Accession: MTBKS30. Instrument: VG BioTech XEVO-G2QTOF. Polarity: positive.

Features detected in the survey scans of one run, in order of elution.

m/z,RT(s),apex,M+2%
354.419,593,1.6e2,-
223.988,593,3.2e2,-
131.533,593,2.4e2,-
190.958,593,2.0e2,-
163.041,593,1.4e2,-
188.954,593,1.3e2,-
297.251,593,1.2e2,-
130.048,594,1.4e2,-
102.127,594,1.2e2,-
165.984,594,1.2e2,-
281.249,594,2.3e2,-
158.985,594,1.4e2,-
256.913,595,1.7e2,-
132.530,595,1.5e2,-
182.962,595,3.5e2,-
221.970,595,2.2e2,-
283.261,595,2.1e2,-
131.530,595,1.7e2,-
190.955,596,1.9e2,-
110.020,596,1.8e2,-
153.125,596,1.6e2,-
130.051,596,2.0e2,-
283.267,596,1.9e2,-
284.920,596,1.4e2,-
284.910,596,2.5e2,-
182.965,596,2.2e2,-
281.244,596,1.3e2,-
158.967,596,1.2e2,-
171.150,597,1.6e2,-
256.921,597,1.3e2,-
195.991,597,2.0e2,-
188.962,597,1.4e2,-
354.403,597,1.3e2,-
85.076,597,1.3e2,-
110.018,597,1.2e2,-
354.411,597,2.0e2,-
163.038,597,1.9e2,-
223.987,598,3.1e2,-
221.975,598,2.3e2,-
190.960,598,1.8e2,-
129.514,598,1.4e2,-
149.993,598,1.2e2,-
160.984,599,2.5e2,-
171.148,599,1.9e2,-
148.060,599,1.4e2,-
182.961,600,3.0e2,-
195.992,600,1.4e2,-
101.071,600,1.9e2,-
85.074,600,1.7e2,-
115.964,601,1.7e2,-
188.977,601,1.4e2,-
99.512,601,1.2e2,-
283.271,601,1.2e2,-
158.985,601,1.2e2,-
91.505,601,2.6e2,-
165.983,601,1.2e2,-
283.262,601,2.6e2,-
255.232,601,2.5e2,-
281.253,601,1.5e2,-
130.051,601,1.5e2,-
279.231,603,2.0e2,-
149.928,603,2.0e2,-
114.015,603,1.5e2,-
160.983,603,2.1e2,-
142.992,603,1.9e2,-
178.990,603,1.2e2,-
132.531,603,1.5e2,-
256.917,604,1.9e2,-
140.995,604,4.0e2,-
161.981,604,2.0e2,-
91.503,604,2.5e2,-
160.986,604,1.7e2,-
129.513,604,1.7e2,-
279.235,605,1.5e2,-
114.014,605,1.3e2,-
205.084,605,1.2e2,-
143.957,605,1.4e2,-
182.960,605,2.3e2,-
147.929,606,2.2e2,-
142.989,606,1.8e2,-
281.254,606,1.4e2,-
286.908,606,1.2e2,-
276.056,606,1.2e2,-
205.089,606,1.9e2,-
190.955,606,1.9e2,-
106.086,606,1.7e2,-
149.931,607,2.8e2,-
267.270,607,1.9e2,-
188.958,607,3.1e2,-
110.021,607,2.1e2,-
255.226,607,1.2e2,-
255.233,608,2.7e2,-
163.036,608,1.7e2,-
109.520,608,1.3e2,-
205.079,608,1.6e2,-
284.265,608,1.4e2,-
297.087,608,1.7e2,-
141.001,608,1.2e2,-
182.964,608,2.2e2,-
140.990,609,1.5e2,-
